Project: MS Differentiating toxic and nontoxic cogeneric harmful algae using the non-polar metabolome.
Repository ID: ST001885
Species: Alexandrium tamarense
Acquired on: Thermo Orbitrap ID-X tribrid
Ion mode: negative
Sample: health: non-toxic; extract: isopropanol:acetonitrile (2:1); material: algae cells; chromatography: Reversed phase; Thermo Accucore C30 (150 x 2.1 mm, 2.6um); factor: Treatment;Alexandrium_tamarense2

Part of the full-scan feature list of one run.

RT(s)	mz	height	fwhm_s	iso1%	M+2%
202	955.564	4.4e5	4	44	-
202	819.538	9.3e5	4	48	-
202	755.487	1.5e5	3	-	-
203	591.535	2.5e5	7	37	-
203	643.479	2.2e5	6	42	-
203	621.437	1.4e5	9	-	-
203	918.611	8.4e5	4	64	26
203	984.839	4.7e5	3	71	18
203	691.479	4.5e5	11	-	-
203	993.664	2.9e5	3	43	-
203	725.500	2.4e5	11	53	-
203	591.429	1.9e5	4	-	-
203	855.488	1.9e5	4	58	-
203	373.010	1.4e5	15	-	-
203	858.574	1.4e5	4	-	-
203	259.002	1.3e5	20	-	-
204	827.786	4.8e5	4	62	31
204	949.535	4.3e5	4	45	-
204	652.479	4.3e5	4	40	25
204	675.484	3.1e5	14	-	-
204	509.395	2.7e5	3	32	-
204	693.494	2.6e5	5	48	-
204	981.580	2.4e5	6	67	-
204	589.520	2.3e5	7	-	-
204	792.546	2.2e5	3	-	-
204	425.400	1.8e5	11	-	-
204	1183.909	1.4e5	2	74	-
204	323.013	1.4e5	14	-	-
204	156.981	1.3e5	4	-	-
204	678.576	1.3e5	11	-	-
204	667.588	1.3e5	14	-	-
204	341.004	1.3e5	20	-	-
205	651.484	7.8e5	4	51	22
205	773.500	6.2e5	4	49	17
205	686.477	4.3e5	4	45	-
205	619.530	3.6e5	6	35	-
205	622.549	3.3e5	12	-	-
205	1006.578	3.0e5	4	54	-
205	842.579	3.0e5	6	52	-
205	159.975	3.0e5	4	-	-
205	458.397	2.4e5	4	-	-
205	791.543	2.4e5	4	-	-
205	505.464	2.2e5	7	-	-
205	623.435	2.2e5	7	-	-
205	525.454	1.7e5	7	-	-
205	871.519	1.6e5	3	-	-
205	676.448	1.6e5	3	-	-
205	800.454	1.5e5	4	-	-
205	467.411	6.0e5	7	31	-
205	878.600	5.8e5	4	59	-
205	861.585	4.9e5	5	62	19
205	1010.855	4.4e5	3	67	32
205	689.463	2.9e5	4	45	-
205	683.420	2.9e5	4	-	-
205	510.498	1.7e5	5	-	-
206	1283.701	9.0e5	4	66	30
206	744.482	4.6e5	4	40	-
206	508.446	1.6e5	9	-	-
206	670.401	1.4e5	3	-	-
206	818.579	5.9e5	4	51	-
206	664.516	4.3e5	4	46	-
206	743.487	3.6e5	5	39	51
206	933.502	3.5e5	3	41	-
206	602.446	2.8e5	4	-	-
206	627.484	1.7e5	5	-	-
206	533.389	1.7e5	4	-	-
206	583.413	1.5e5	5	-	-
206	677.500	1.5e5	4	-	-
207	621.546	6.5e5	9	-	-
207	813.516	4.9e5	4	44	22
207	680.430	4.8e5	4	41	28
207	509.495	3.9e5	4	-	-
207	437.400	3.7e5	6	26	-
207	693.604	3.3e5	13	52	-
207	903.886	2.6e5	3	47	-
207	769.562	2.4e5	4	60	-
207	197.808	2.2e5	2	-	-
207	170.833	2.1e5	3	-	-
207	676.487	1.9e5	12	-	-
207	168.836	1.7e5	2	-	-
207	868.595	1.7e5	4	61	-
207	567.535	1.6e5	7	-	-
207	231.932	1.4e5	11	-	-
207	536.478	1.3e5	11	-	-
207	609.546	6.3e5	4	41	10
207	792.527	2.0e5	4	45	-
207	696.453	1.6e5	3	-	-
207	1079.287	1.5e5	3	-	-
207	593.478	1.4e5	14	-	-
208	493.427	8.3e5	4	41	-
208	869.542	6.0e5	4	54	-
208	697.449	5.7e5	3	42	-
208	649.577	3.6e5	5	37	-
208	647.453	1.9e5	13	-	-
208	1618.054	1.8e5	3	103	-
208	1632.004	4.7e5	3	78	55
208	686.500	3.1e5	3	39	-
208	653.442	2.8e5	3	28	-
208	629.465	1.4e5	6	-	-
209	833.471	8.4e5	6	47	16
209	677.442	8.2e5	4	44	11
209	640.461	3.2e5	6	49	-
209	759.491	1.9e5	4	-	-
209	1614.028	1.8e5	3	-	-
209	771.546	1.8e5	4	-	-
209	682.526	1.6e5	4	-	-
209	499.380	1.5e5	4	-	-
209	650.500	1.4e5	4	66	-
210	769.484	7.4e5	5	26	21
210	1600.044	2.7e5	5	108	92
210	1553.956	2.7e5	3	76	59
210	730.475	6.8e5	4	33	-
210	1064.536	6.1e5	6	74	25
210	721.450	5.7e5	4	42	-
210	673.468	4.6e5	4	31	-
210	1145.683	3.5e5	4	62	38
210	720.453	1.9e5	3	-	-
210	865.409	1.7e5	4	65	-
210	1632.071	1.4e5	3	121	58
211	744.514	4.2e5	5	29	-
211	173.436	2.3e5	8	-	-
211	1603.063	1.8e5	4	70	-
211	999.498	1.4e5	3	68	-
211	628.461	2.6e5	7	-	-
211	763.501	1.5e5	4	-	-
211	809.509	1.4e5	4	58	-
212	705.471	5.1e5	4	39	-
212	1366.976	5.1e5	3	101	42
212	849.585	3.2e5	5	83	-
212	877.580	2.8e5	4	49	-
212	1386.981	1.9e5	2	-	-
212	1557.990	1.6e5	3	-	-
212	794.506	4.3e5	2	38	-
212	620.489	2.2e5	9	36	-
212	714.477	1.4e5	3	-	-
213	1625.101	4.0e5	3	95	55
213	794.542	2.1e5	4	55	-
213	839.532	1.9e5	4	52	-
213	869.543	3.9e5	6	56	21
213	734.483	2.2e5	3	-	-
214	813.481	2.9e5	7	-	-
214	894.588	2.5e5	5	-	-
215	1764.234	3.0e5	4	100	73
215	1634.192	4.4e5	3	109	57
215	1504.150	1.5e5	4	102	-
215	766.524	1.5e5	6	-	-
216	983.595	4.6e5	4	-	-
216	951.235	2.9e5	4	64	56
216	972.603	2.9e5	6	67	24
217	731.487	7.7e5	5	43	-
217	842.561	2.2e5	5	-	-
217	1725.199	1.3e5	3	100	66
217	727.516	5.8e5	10	57	17
217	653.442	3.5e5	4	46	-
217	734.483	1.5e5	4	-	-
218	697.449	7.3e5	4	39	-
218	633.429	6.5e5	6	41	29
218	837.498	3.7e5	4	41	-
218	669.495	1.8e5	5	48	-
218	696.453	1.8e5	3	-	-
218	437.400	1.4e5	6	-	-
218	829.548	1.4e5	3	-	-
218	591.535	5.2e5	7	-	-
218	523.511	4.7e5	5	32	-
218	659.445	3.8e5	4	44	31
218	551.469	2.6e5	9	34	-
218	538.349	1.8e5	4	-	-
219	864.546	3.2e5	4	-	-
219	696.542	3.1e5	4	45	-
219	665.572	2.3e5	11	-	-
219	999.498	1.9e5	4	56	-
219	660.461	1.9e5	4	-	-
219	565.483	1.8e5	12	-	-
219	791.641	1.6e5	9	-	-
219	525.454	1.5e5	9	-	-
219	663.557	1.4e5	11	-	-
220	804.584	3.1e5	5	58	-
220	849.584	3.0e5	4	-	-
220	623.562	2.9e5	11	51	-
220	662.500	2.8e5	5	53	-
220	523.474	2.4e5	10	-	-
220	707.583	2.3e5	11	-	-
220	786.530	2.2e5	4	62	-
220	581.551	2.2e5	10	-	-
220	919.557	2.2e5	4	75	-
220	1259.701	2.1e5	5	69	-
220	509.495	1.9e5	6	-	-
220	815.532	1.7e5	11	-	-
220	869.558	1.7e5	8	-	-
220	667.588	1.7e5	10	-	-
220	618.474	1.4e5	4	-	-
220	691.479	1.4e5	7	-	-
220	722.468	8.7e5	3	-	-
220	595.530	8.6e5	8	46	-
220	743.511	7.7e5	8	-	-
220	867.530	7.3e5	5	55	-
220	609.546	6.2e5	11	-	-
220	647.453	5.7e5	7	44	-
220	917.546	4.7e5	4	50	-
220	712.516	4.6e5	4	53	-
